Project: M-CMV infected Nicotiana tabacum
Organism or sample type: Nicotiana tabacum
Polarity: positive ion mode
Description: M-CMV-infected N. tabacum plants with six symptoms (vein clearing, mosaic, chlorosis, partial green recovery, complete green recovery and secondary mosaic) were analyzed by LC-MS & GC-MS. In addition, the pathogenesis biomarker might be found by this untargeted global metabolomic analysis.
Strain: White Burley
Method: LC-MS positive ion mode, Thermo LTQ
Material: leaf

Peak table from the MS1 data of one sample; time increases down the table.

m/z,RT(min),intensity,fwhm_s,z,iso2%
475.6,1.49,1.5e4,2,1,-
273.2,1.50,9.2e3,2,-,-
267.1,1.50,2.1e4,3,-,-
284.2,1.50,1.5e4,3,-,-
289.2,1.50,9.4e3,4,-,-
327.0,1.51,2.4e4,3,-,-
297.1,1.51,1.8e4,2,-,-
589.5,1.51,1.5e4,3,-,-
445.2,1.51,1.5e4,3,1,-
431.2,1.51,1.5e4,2,-,-
333.3,1.51,1.2e4,2,-,-
356.3,1.51,9.5e3,2,-,-
525.3,1.51,8.8e3,3,-,-
648.1,1.51,8.7e3,2,1,-
412.3,1.52,2.9e4,2,-,-
252.2,1.52,2.7e4,2,-,-
207.2,1.52,1.8e4,10,-,-
502.2,1.52,1.4e4,2,1,-
219.1,1.52,1.3e4,4,-,-
371.2,1.52,1.3e4,2,-,-
561.4,1.52,1.2e4,2,1,-
456.4,1.52,1.1e4,2,-,-
265.2,1.52,4.0e4,2,-,-
421.2,1.52,1.4e4,2,1,25
315.1,1.52,1.1e4,3,-,-
457.4,1.52,9.1e3,2,-,-
340.3,1.52,8.9e3,2,-,-
368.2,1.52,8.9e3,3,-,-
337.3,1.53,3.9e4,2,1,17
479.2,1.53,2.1e4,2,1,13
346.2,1.53,1.8e4,3,-,-
82.8,1.53,1.8e4,3,-,-
263.1,1.53,1.5e4,2,-,-
366.2,1.53,1.2e4,2,-,-
475.5,1.53,1.2e4,2,1,-
524.7,1.53,1.2e4,2,-,-
370.2,1.53,1.2e4,3,-,-
474.6,1.53,8.2e3,1,-,-
275.2,1.54,1.0e4,2,-,-
410.1,1.54,1.0e4,3,1,-
695.1,1.54,9.7e3,2,-,-
86.0,1.54,8.9e3,6,-,-
478.9,1.54,8.2e3,4,-,-
324.1,1.54,1.4e4,8,-,-
301.2,1.54,1.2e4,10,-,-
300.2,1.55,2.2e4,5,-,-
229.2,1.55,2.0e4,2,-,-
95.6,1.56,3.8e4,5,-,-
451.1,1.56,2.2e4,3,-,-
306.2,1.56,1.8e4,2,-,-
446.1,1.56,1.7e4,2,-,-
224.1,1.56,1.4e4,9,-,-
568.0,1.56,9.1e3,1,-,-
680.1,1.56,3.5e4,3,-,-
375.2,1.56,2.9e4,2,1,-
314.2,1.56,1.7e4,3,-,-
450.7,1.56,1.4e4,2,-,-
436.2,1.56,9.7e3,3,-,-
295.2,1.57,1.0e4,5,-,-
277.3,1.57,8.6e3,2,-,-
302.2,1.57,8.4e3,6,-,-
319.2,1.58,1.1e4,2,-,-
152.1,1.59,4.2e4,2,-,-
122.0,1.59,2.4e4,2,-,-
294.1,1.59,1.8e4,2,-,-
210.1,1.60,4.9e4,17,-,-
189.1,1.60,1.7e4,2,-,-
440.9,1.60,1.5e4,9,-,-
257.2,1.60,1.4e4,2,-,-
286.4,1.60,1.3e4,3,-,-
328.1,1.62,2.5e4,2,1,-
240.2,1.62,2.3e4,2,-,-
333.2,1.62,1.2e4,4,1,-
333.3,1.62,1.2e4,3,1,-
242.1,1.62,1.0e4,4,-,-
322.5,1.62,9.4e3,2,-,-
496.5,1.62,8.2e3,2,-,-
226.1,1.64,1.2e4,4,-,-
245.2,1.64,1.0e4,2,-,-
262.3,1.64,9.9e3,3,-,-
230.2,1.65,4.6e4,2,1,-
271.2,1.65,1.4e4,4,-,-
252.1,1.65,1.3e4,2,-,-
220.1,1.65,1.2e4,7,-,-
310.1,1.65,9.4e3,10,-,-
191.1,1.66,2.7e4,2,-,-
371.3,1.67,1.8e4,2,1,17
261.1,1.67,1.5e4,2,-,-
214.2,1.67,8.4e3,24,-,-
250.1,1.67,9.1e3,6,-,-
211.0,1.68,4.7e4,2,-,-
366.1,1.68,4.4e4,3,1,11
322.3,1.68,1.8e4,2,-,-
275.3,1.68,1.6e4,2,-,-
325.2,1.68,1.3e4,2,-,-
390.1,1.68,1.2e4,2,-,-
478.3,1.68,9.6e3,3,1,-
100.0,1.69,4.8e4,2,-,-
213.0,1.69,1.6e4,2,-,-
374.2,1.69,1.1e4,4,-,-
